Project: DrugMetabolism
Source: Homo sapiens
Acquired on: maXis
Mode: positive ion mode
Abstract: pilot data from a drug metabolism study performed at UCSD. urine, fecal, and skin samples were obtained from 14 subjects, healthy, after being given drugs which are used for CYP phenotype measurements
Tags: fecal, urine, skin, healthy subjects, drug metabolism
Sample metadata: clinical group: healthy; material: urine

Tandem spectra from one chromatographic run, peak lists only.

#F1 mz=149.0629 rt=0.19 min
88.9482(6);96.0491(6);100.0184(6);102.9667(6);105.0286(18);110.0046(24);120.0352(6);121.0233(5);128.0149(100);129.0177(6);129.9741(6);130.0199(6);133.1033(6);138.0131(7);143.0292(8);146.0251(80);149.0600(26)

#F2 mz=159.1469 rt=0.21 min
83.0447(6);84.0508(1);90.9717(11);98.9108(1);99.9758(1);100.0708(32);101.0762(1);126.0894(2);150.0077(1);159.1471(100)

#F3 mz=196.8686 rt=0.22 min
80.9426(9);112.8923(3);122.0669(3);136.0432(12);136.8992(3);136.9195(4);154.9753(3);172.9441(4);196.8721(100)

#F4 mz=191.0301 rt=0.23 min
76.0702(100);77.0729(33);118.0859(15);122.9211(8);127.0838(13);130.0861(7);131.0069(6);131.0808(7);137.0397(6);139.0378(7);142.9939(9);147.1072(6);156.0224(9);162.0790(8);166.0378(14);167.0290(7);173.0872(9);179.0686(9)

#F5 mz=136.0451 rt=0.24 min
93.0500(1);123.0289(2);132.0373(2);136.0447(100)

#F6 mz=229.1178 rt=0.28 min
99.0354(1);113.0316(1);114.0621(1);115.0668(1);116.0663(1);132.0630(12);133.0643(1);152.0092(1);156.0732(1);157.9996(1);168.0751(1);169.0364(1);171.0725(1);175.0604(1);181.9712(1);196.0602(1);211.0905(1);229.1186(100)

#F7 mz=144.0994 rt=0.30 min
98.0916(11);99.0967(1);142.0825(1);144.0995(100)

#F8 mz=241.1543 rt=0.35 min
85.0238(2);113.0206(1);131.0313(2);141.0156(47);142.0201(4);159.0268(42);160.0294(2);177.0372(12);196.0920(1);205.0693(15);206.0739(2);223.0767(2);241.1543(100)

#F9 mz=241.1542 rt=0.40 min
131.0307(1);141.0160(11);142.0212(1);159.0268(9);160.0301(1);177.0376(3);195.0620(1);196.0939(2);205.0679(3);206.0721(1);223.0830(1);241.1541(100)

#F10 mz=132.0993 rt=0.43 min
86.0912(100);87.0947(11);110.0397(2);113.0575(9);113.9592(2);132.0978(70)

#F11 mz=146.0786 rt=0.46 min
86.0546(100);87.0397(4);87.0570(3);119.0128(4);128.0658(13);146.0804(14)

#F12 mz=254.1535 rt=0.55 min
83.0520(5);87.0258(4);113.9633(5);132.0645(4);152.1183(5);168.1233(5);192.0608(5);195.1107(47);196.0704(6);196.1122(7);203.0092(5);210.0771(7);210.1687(5);212.1339(8);236.1494(5);238.0629(4);239.1449(5);254.1550(100)

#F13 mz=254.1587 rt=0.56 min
75.0413(5);108.0466(7);138.0932(5);148.1081(10);149.0593(12);152.0649(6);167.1158(5);172.0062(5);175.1010(5);195.1097(21);196.1158(5);210.1146(7);212.1376(11);229.9211(6);230.1060(6);237.1373(4);239.1409(10);254.1568(100)

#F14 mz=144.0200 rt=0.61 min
75.0016(4);98.0556(3);102.0891(3);144.0204(100)

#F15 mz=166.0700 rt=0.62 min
103.0502(2);109.0446(3);120.0421(2);120.0773(16);121.0836(2);131.0445(2);136.0194(2);136.0731(2);142.0974(1);149.0421(10);150.0460(1);152.0673(8);154.0465(2);166.0713(100)

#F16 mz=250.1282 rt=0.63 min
85.0212(2);97.0268(2);99.0391(2);114.0525(3);126.0511(81);127.0534(6);130.0831(4);131.0511(2);138.0526(25);139.0558(2);144.0633(42);145.0612(4);168.0641(13);186.0429(3);186.0758(55);187.0775(9);204.0849(100);205.0910(9)

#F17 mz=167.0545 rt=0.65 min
110.0311(3);120.0774(36);121.0808(4);131.0447(1);149.0572(2);167.0544(100)

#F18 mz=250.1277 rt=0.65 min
84.0391(10);88.0711(4);108.0414(4);126.0517(100);126.0753(4);127.0345(4);127.0585(6);138.0510(22);144.0417(7);144.0631(36);156.0996(4);168.0634(18);186.0734(54);187.0666(3);188.0782(4);189.0799(4);204.0863(45);205.0884(8)

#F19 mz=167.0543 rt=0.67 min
103.0494(1);110.0314(5);120.0773(35);121.0807(5);149.0579(1);167.0542(100)

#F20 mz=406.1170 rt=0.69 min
149.0853(4);166.0827(21);167.0434(2);167.0867(4);343.0747(2);343.1263(100);344.1277(8);345.1272(3);375.1091(3);406.1154(32)

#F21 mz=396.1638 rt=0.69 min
93.8706(2);100.0729(3);114.0616(36);115.0614(2);151.0595(100);151.0976(3);152.0615(10);165.0492(4);166.0848(2);185.0497(2);231.0751(3);237.0842(2);266.9688(2);283.0224(3);283.1031(16);284.1082(4);337.1094(3);396.1612(2)

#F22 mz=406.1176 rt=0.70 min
122.0567(3);150.0822(5);165.0670(4);166.0844(38);167.0895(5);167.1086(4);167.1465(5);177.0376(3);203.0503(3);215.0788(3);253.0327(3);279.0803(4);307.0054(5);308.0101(3);343.1234(100);344.1294(13);375.1190(4);406.1170(29)

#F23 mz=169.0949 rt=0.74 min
94.0226(5);97.0666(5);123.0227(4);133.0744(5);140.0674(5);141.0440(11);143.9961(7);151.0120(5);151.0933(12);152.0129(5);152.0683(6);169.0927(100)

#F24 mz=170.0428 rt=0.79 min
83.0103(11);94.0246(94);95.0079(94);95.0906(9);96.0121(6);124.0352(100);125.0413(15);125.9338(5);126.0591(11);141.0693(7);142.0522(7);148.0173(10);152.0331(56);152.0682(7);170.0432(99)

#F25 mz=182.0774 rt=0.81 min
113.9697(6);114.9889(5);122.0499(7);141.9505(10);157.9734(4);159.9662(13);162.0880(8);165.0953(4);170.0336(9);182.0750(100)

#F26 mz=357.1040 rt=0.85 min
105.0297(4);126.0523(3);138.0687(4);142.9371(4);163.0734(3);168.0220(3);181.0695(100);182.0697(7);207.0911(4);218.9799(5);223.0808(28);234.9674(3);247.0801(4);254.9851(3);311.1023(4);312.9262(4);313.1321(3);357.1048(20)

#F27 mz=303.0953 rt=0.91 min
107.0422(4);123.0483(5);127.0693(3);151.0450(3);152.0511(4);154.0735(4);169.0764(3);173.9704(3);201.1243(15);229.1205(3);243.1382(3);257.0730(3);259.1151(3);286.0708(6);287.1546(3);294.1414(4);299.8850(3);303.0974(100)

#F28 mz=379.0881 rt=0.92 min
152.9084(4);180.0365(3);181.0118(3);183.0714(3);187.0568(3);198.0715(2);203.0506(24);219.0064(2);221.1050(4);261.0374(3);267.0630(3);291.0442(2);337.0017(3);354.8965(4);377.1145(3);379.0855(100)

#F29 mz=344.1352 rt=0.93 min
105.0273(4);120.0872(3);140.0212(3);141.0862(3);150.0875(16);151.0881(4);163.0756(12);167.0757(3);168.0998(68);169.0982(7);222.0792(2);275.9887(2);281.1171(2);296.1605(3);302.1638(2);315.8465(4);338.9400(4);344.1341(100)

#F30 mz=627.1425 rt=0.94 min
168.0192(5);247.1240(6);253.1214(6);284.1015(33);285.1077(5);299.1230(14);300.1339(5);330.0957(7);376.9755(6);379.0827(8);461.1399(6);475.1561(6);506.1249(18);542.0052(13);623.0264(15);624.0342(100);625.0497(11);627.1334(30)
